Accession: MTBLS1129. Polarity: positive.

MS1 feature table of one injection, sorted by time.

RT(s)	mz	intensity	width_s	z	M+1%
23	300.059	6.2e3	2	-	-
23	503.009	5.5e3	2	-	-
23	568.191	5.2e3	2	-	-
23	244.082	2.1e4	2	-	-
23	298.055	1.9e4	2	-	-
23	705.194	1.3e4	2	1	27
23	260.053	1.0e4	2	-	-
23	689.221	8.4e3	2	-	-
23	308.094	5.6e3	2	-	-
23	326.959	5.3e3	2	-	-
23	247.044	3.7e4	3	-	-
23	317.195	2.2e4	2	1	17
23	403.087	1.8e4	2	-	-
23	362.017	1.4e4	2	-	-
23	230.094	1.2e4	2	-	-
23	374.219	1.1e4	2	-	-
23	415.052	1.0e4	3	1	18
23	409.018	5.9e3	1	-	-
23	431.244	5.3e3	2	-	-
23	560.286	4.8e3	1	-	-
23	360.226	4.7e3	2	-	-
24	371.116	4.4e4	1	1	14
24	246.093	3.6e4	2	-	-
24	188.127	3.3e4	1	1	20
24	348.072	3.2e4	2	-	-
24	176.127	2.7e4	2	-	-
24	228.081	2.6e4	1	-	-
24	112.050	1.7e4	2	-	-
24	263.018	1.7e4	3	-	-
24	238.039	1.6e4	2	-	-
24	327.070	1.5e4	2	-	-
24	277.103	1.5e4	2	-	-
24	361.189	1.5e4	3	-	-
24	136.062	1.2e4	2	-	-
24	194.050	1.2e4	2	-	-
24	324.062	1.2e4	2	-	-
24	186.111	1.1e4	2	-	-
24	346.042	1.0e4	2	-	-
24	447.171	9.2e3	1	1	21
24	88.021	5.9e3	2	-	-
24	332.889	5.8e3	2	-	-
24	306.133	5.3e3	2	-	-
24	334.125	5.3e3	2	-	-
24	259.094	4.3e3	1	-	-
24	361.185	1.6e4	2	1	18
24	234.908	7.7e3	6	-	-
24	172.133	7.3e3	2	-	-
24	192.160	5.9e3	2	-	-
24	139.086	5.7e3	2	-	-
24	283.985	4.7e3	6	-	-
24	146.026	4.2e4	2	-	-
24	100.020	1.1e4	2	-	-
24	192.031	7.7e3	2	-	-
24	207.098	6.3e3	2	-	-
24	223.968	4.7e3	2	-	-
25	161.980	1.1e4	9	-	-
25	275.936	9.6e3	6	-	-
25	207.986	4.3e3	10	-	-
25	136.932	3.6e4	9	-	-
25	270.955	1.2e4	6	-	-
25	316.997	7.7e3	7	-	-
25	147.113	4.9e3	7	-	-
26	265.023	1.0e4	5	-	-
26	193.931	1.0e4	9	-	-
26	292.200	9.4e3	4	1	17
26	279.096	7.5e3	4	-	-
26	163.969	4.5e3	4	-	-
27	179.991	5.4e3	9	-	-
27	163.974	4.7e3	5	-	-
27	218.151	4.6e3	3	-	-
27	195.968	2.3e4	9	-	-
27	223.962	4.6e3	3	-	-
28	218.983	1.3e4	8	-	-
28	172.976	7.7e3	6	-	-
29	123.039	4.6e3	6	-	-
29	232.013	5.7e3	2	-	-
30	128.950	1.4e4	8	-	-
30	112.006	4.7e3	7	-	-
31	236.073	1.2e4	7	-	-
31	156.042	1.2e4	5	-	-
31	192.031	6.7e3	2	-	-
31	159.968	5.4e3	5	-	-
31	316.056	3.2e4	2	-	-
31	77.039	1.8e4	1	-	-
31	280.098	9.5e3	2	-	-
31	88.025	5.7e3	1	-	-
32	160.133	2.8e4	2	1	9
32	247.041	1.1e4	5	-	-
32	188.130	6.4e3	4	-	-
32	202.038	9.6e3	2	-	-
32	196.986	2.1e4	2	-	-
32	210.017	8.0e3	2	-	-
32	181.008	4.2e3	2	-	-
33	371.112	4.4e4	1	-	-
33	146.026	2.8e4	2	-	-
33	327.066	1.6e4	2	-	-
33	228.081	1.4e4	2	-	-
33	361.181	1.1e4	2	-	-
33	186.111	1.1e4	1	-	-
33	192.007	1.0e4	1	-	-
33	368.988	1.0e4	2	-	-
33	100.022	7.6e3	2	-	-
33	331.044	7.5e3	2	-	-
33	177.546	7.3e3	2	-	-
33	150.982	6.3e3	1	-	-
33	362.009	5.9e3	3	-	-
33	376.932	5.7e3	2	-	-
33	415.046	4.3e3	3	-	-
33	112.050	2.5e4	2	-	-
33	324.057	1.3e4	2	-	-
33	346.037	7.1e3	2	-	-
33	223.005	4.8e3	5	-	-
33	192.160	4.3e3	2	-	-
33	201.007	3.8e4	2	-	-
33	110.012	3.5e4	2	-	-
33	237.027	3.5e4	2	-	-
33	226.961	3.3e4	3	1	3
33	152.002	2.9e4	2	1	6
33	203.144	2.3e4	1	-	-
33	309.049	2.1e4	2	1	9
33	236.070	1.6e4	3	-	-
33	247.044	9.2e3	2	-	-
33	316.989	6.5e3	3	-	-
33	244.971	5.4e3	3	-	-
33	260.043	5.3e3	3	-	-
33	210.982	4.5e3	2	-	-
34	113.963	2.9e4	35	1	7
34	170.012	2.8e4	3	1	5
34	110.975	2.7e4	3	-	-
34	188.023	2.6e4	3	-	-
34	128.986	2.2e4	2	-	-
34	136.023	1.9e4	2	-	-
34	173.010	8.6e3	3	-	-
34	154.035	7.8e3	3	-	-
34	297.016	6.2e3	2	-	-
34	146.996	4.5e3	2	-	-
34	293.071	4.4e3	2	-	-
34	393.000	6.3e3	2	-	-
34	158.503	5.2e3	3	-	-
34	377.028	4.6e3	2	-	-
34	134.117	3.3e4	2	-	-
34	346.995	1.7e4	3	-	-
34	302.967	8.5e3	4	-	-
34	167.510	4.2e3	3	-	-
34	150.059	5.0e4	2	1	5
34	285.981	5.1e3	2	-	-
35	96.044	1.0e4	2	-	-
35	249.046	5.4e3	4	-	-
35	135.027	4.9e3	3	-	-
35	265.023	3.9e4	4	-	-
35	324.044	1.9e4	2	1	13
35	439.009	4.4e3	3	-	-
35	283.034	4.3e3	4	-	-
35	313.051	4.8e3	2	-	-
36	401.062	1.1e4	2	-	-
36	300.006	1.0e4	3	-	-
36	177.024	4.8e3	3	-	-
36	208.974	4.6e3	2	-	-
36	256.990	4.4e3	3	-	-
36	311.030	5.0e4	2	1	12
36	374.025	4.6e4	2	1	15
36	409.002	3.9e4	2	1	11
36	272.970	3.4e4	3	-	-
36	193.003	3.3e4	3	-	-
36	205.021	3.2e4	3	1	20
36	156.020	1.9e4	3	2	15
36	295.061	1.8e4	3	1	20
36	120.019	1.4e4	3	1	8
36	138.671	1.4e4	2	-	-
36	292.001	1.2e4	2	-	-
36	341.058	1.1e4	2	1	28
36	224.039	1.1e4	1	-	-
36	288.027	1.0e4	2	-	-
36	108.513	9.7e3	3	-	-
36	327.002	7.8e3	2	-	-
36	94.040	7.2e3	3	-	-
36	216.017	6.4e3	3	-	-
36	138.782	5.7e3	2	-	-
36	97.006	5.0e3	2	-	-
36	409.999	4.7e3	3	-	-
36	360.017	4.6e3	2	2	33
36	272.967	3.4e4	3	-	-
36	237.989	2.5e4	4	-	-
36	117.519	1.2e4	3	-	-
36	236.970	1.2e4	1	-	-
36	247.138	8.8e3	2	-	-
36	239.006	7.8e3	3	-	-
36	88.000	6.5e3	3	-	-
38	258.946	5.5e3	3	-	-
38	229.152	6.0e3	3	-	-
38	218.980	4.8e3	3	-	-
39	128.951	1.6e4	211	-	-
39	298.039	5.9e3	8	-	-
39	110.008	2.1e4	2	-	-
40	282.119	3.7e4	3	1	12
40	150.077	1.3e4	3	-	-
41	405.207	5.8e3	4	1	22
41	247.041	5.0e3	3	-	-
41	236.995	5.0e4	4	-	-
41	154.041	3.6e4	4	-	-
